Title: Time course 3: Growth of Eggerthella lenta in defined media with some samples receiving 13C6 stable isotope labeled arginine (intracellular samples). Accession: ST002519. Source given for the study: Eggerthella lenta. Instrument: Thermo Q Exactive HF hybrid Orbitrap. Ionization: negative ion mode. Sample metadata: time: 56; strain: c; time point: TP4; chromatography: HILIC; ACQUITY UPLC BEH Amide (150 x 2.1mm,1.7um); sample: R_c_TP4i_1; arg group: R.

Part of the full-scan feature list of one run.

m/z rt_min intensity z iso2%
285.9088 1.53 5.1e4 - -
185.0821 1.53 2.9e4 - -
231.9183 1.53 2.2e4 - -
350.8683 1.53 2.2e4 - -
484.7910 1.53 2.0e4 - -
179.0351 1.53 2.0e4 - -
143.9520 1.53 1.7e4 - -
347.8724 1.53 1.6e4 - -
421.7977 1.53 1.2e4 - -
145.0871 1.54 5.2e4 - -
256.1557 1.54 2.0e4 - -
91.0000 1.54 1.9e4 - -
294.8309 1.54 1.9e4 - -
387.8434 1.54 1.6e4 - -
235.9323 1.54 1.4e4 - -
223.9007 1.54 1.2e4 - -
146.9414 1.56 3.1e4 - -
155.8971 1.56 1.1e4 - -
110.9338 1.57 1.2e4 - -
186.9341 1.58 3.6e4 - -
231.8708 1.58 3.2e4 - -
97.0660 1.58 3.2e4 - -
100.9534 1.58 2.8e4 - -
138.8602 1.58 2.7e4 - -
231.9424 1.58 2.0e4 - -
141.0016 1.58 1.9e4 - -
189.9404 1.58 1.9e4 - -
99.0452 1.58 1.8e4 - -
143.0350 1.58 1.8e4 - -
320.8646 1.58 1.7e4 - -
128.8781 1.58 1.5e4 - -
364.8622 1.58 1.2e4 - -
216.8538 1.58 1.1e4 - -
210.8675 1.58 1.1e4 - -
103.9493 1.58 1.1e4 - -
117.0427 1.58 1.1e4 - -
162.8392 1.59 1.1e5 - -
339.8386 1.59 6.2e4 - -
267.8482 1.59 5.9e4 - -
202.9291 1.59 4.6e4 - -
161.8847 1.59 4.0e4 - -
112.9647 1.59 3.6e4 - -
146.9070 1.59 3.1e4 - -
212.0209 1.59 2.8e4 - -
190.8886 1.59 2.7e4 - -
146.9728 1.59 2.6e4 - -
254.1012 1.59 2.5e4 - -
190.9366 1.59 1.9e4 - -
195.0299 1.59 1.9e4 - -
391.8715 1.59 1.8e4 - -
187.0613 1.59 1.3e4 - -
239.0234 1.59 1.2e4 - -
493.8197 1.59 1.1e4 - -
74.0248 1.59 1.1e4 - -
157.0983 1.59 1.0e4 - -
337.8441 1.59 1.0e4 - -
100.9050 1.59 1.0e4 - -
332.0442 1.61 6.0e4 - -
221.0820 1.61 4.7e4 - -
286.0386 1.61 4.6e4 - -
112.9876 1.61 4.5e4 - -
249.1094 1.61 3.4e4 - -
190.9186 1.61 2.4e4 - -
184.8899 1.61 1.5e4 - -
187.8938 1.61 1.3e4 - -
349.0345 1.61 1.2e4 - -
100.9260 1.61 1.0e4 - -
84.9513 1.63 8.3e4 - -
307.8562 1.63 5.9e4 - -
167.9318 1.63 2.7e4 - -
229.1084 1.63 2.4e4 - -
326.8304 1.63 2.2e4 - -
115.0765 1.64 6.1e4 - -
227.8947 1.64 4.0e4 - -
247.1188 1.64 3.3e4 - -
85.0296 1.64 2.6e4 - -
127.8703 1.64 1.8e4 - -
126.0309 1.64 1.8e4 - -
183.0333 1.64 1.7e4 - -
242.1400 1.64 1.6e4 - -
181.0178 1.64 1.5e4 - -
139.0070 1.64 1.4e4 - -
343.8205 1.64 1.2e4 - -
192.9002 1.64 1.2e4 - -
241.8917 1.64 1.0e4 - -
65.0145 1.65 1.3e4 - -
231.9949 1.66 3.8e4 - -
146.9706 1.66 3.2e4 - -
214.9398 1.66 1.4e4 - -
277.8769 1.68 2.2e4 - -
138.9069 1.68 1.6e4 - -
209.0667 1.68 1.6e4 - -
110.0248 1.68 1.4e4 - -
116.9525 1.68 1.3e4 - -
71.0139 1.69 3.1e4 - -
197.0491 1.70 4.8e4 - -
189.1134 1.70 4.1e4 - -
335.8624 1.70 1.7e4 - -
214.9366 1.70 1.6e4 - -
186.8881 1.70 1.2e4 - -
171.0777 1.70 1.2e4 - -
219.8627 1.70 1.1e4 - -
169.0620 1.70 1.0e4 - -
334.1875 1.71 5.6e4 1 -
264.9447 1.71 2.8e4 - -
91.0069 1.71 2.6e4 - -
100.9532 1.71 2.0e4 - -
351.1777 1.71 2.0e4 - -
305.9475 1.71 1.3e4 - -
289.8852 1.71 1.2e4 - -
178.9161 1.71 1.0e4 - -
144.9269 1.71 1.0e4 - -
164.0354 1.73 1.7e4 - -
196.9219 1.73 1.3e4 - -
189.9457 1.73 1.1e4 - -
160.8420 1.74 1.3e5 - -
130.0510 1.74 1.2e5 - -
144.0455 1.74 4.2e4 - -
199.8869 1.74 4.1e4 - -
215.0926 1.74 3.9e4 - -
112.9876 1.74 3.3e4 - -
335.8914 1.74 3.3e4 - -
231.8649 1.74 3.2e4 - -
351.8678 1.74 1.9e4 - -
498.7846 1.74 1.8e4 - -
214.8217 1.74 1.7e4 - -
207.0124 1.74 1.5e4 - -
230.9409 1.74 1.4e4 - -
269.8453 1.74 1.4e4 - -
187.8137 1.74 1.2e4 - -
379.8658 1.74 1.2e4 - -
104.9281 1.74 1.2e4 - -
163.8822 1.74 1.2e4 - -
187.9082 1.74 1.1e4 - -
357.8807 1.74 1.1e4 - -
168.9895 1.74 9.8e3 - -
318.0283 1.75 4.5e4 - -
171.0663 1.75 3.1e4 - -
201.0770 1.75 2.6e4 - -
255.0909 1.75 1.9e4 - -
337.8617 1.75 1.9e4 - -
124.9914 1.75 1.7e4 - -
281.9503 1.75 1.6e4 - -
102.9334 1.75 1.3e4 - -
189.8891 1.75 1.3e4 - -
93.0459 1.76 1.0e5 - -
207.0665 1.76 1.4e4 - -
233.1036 1.79 1.5e4 - -
234.9347 1.79 1.2e4 - -
179.0562 1.80 6.3e4 - -
103.0402 1.80 5.9e4 - -
91.0203 1.80 4.4e4 - -
61.9976 1.80 3.7e4 - -
228.1244 1.80 2.3e4 - -
354.0318 1.80 1.6e4 - -
153.9000 1.81 3.5e4 - -
126.8810 1.81 2.2e4 - -
320.8645 1.81 1.4e4 - -
180.8997 1.82 8.3e4 - -
140.9861 1.82 6.5e4 - -
317.8305 1.82 3.3e4 - -
326.0368 1.82 2.1e4 - -
305.8610 1.82 1.3e4 - -
297.8274 1.82 1.1e4 - -
172.8679 1.84 2.5e4 - -
521.8150 1.84 1.3e4 - -
83.0252 1.84 1.1e4 - -
186.8882 1.84 1.1e4 - -
199.0072 1.85 3.7e4 - -
230.1400 1.85 2.9e4 - -
482.7899 1.85 2.4e4 - -
214.9365 1.85 1.7e4 - -
305.1610 1.86 3.6e4 - -
340.8364 1.86 3.4e4 - -
486.7668 1.86 1.4e4 - -
92.9200 1.86 1.4e4 - -
175.0976 1.86 1.2e4 - -
192.8904 1.86 1.0e4 - -
141.8681 1.87 7.4e4 - -
185.8658 1.87 5.6e4 - -
170.8709 1.87 3.6e4 - -
165.0558 1.87 2.9e4 - -
320.1719 1.87 2.8e4 - -
98.9069 1.87 2.6e4 - -
388.8420 1.87 2.4e4 - -
376.8128 1.87 2.2e4 - -
408.8238 1.87 1.8e4 - -
327.8594 1.87 1.5e4 - -
467.8031 1.87 1.4e4 - -
212.0635 1.87 1.4e4 - -
511.7933 1.87 1.3e4 - -
158.8468 1.87 1.2e4 - -
163.9082 1.87 1.1e4 - -
342.8361 1.87 9.8e3 - -
325.8624 1.89 3.3e4 - -
185.0820 1.89 3.0e4 - -
188.8616 1.89 2.7e4 - -
207.0124 1.89 1.7e4 - -
136.0404 1.89 1.1e4 - -
112.0040 1.89 1.0e4 - -
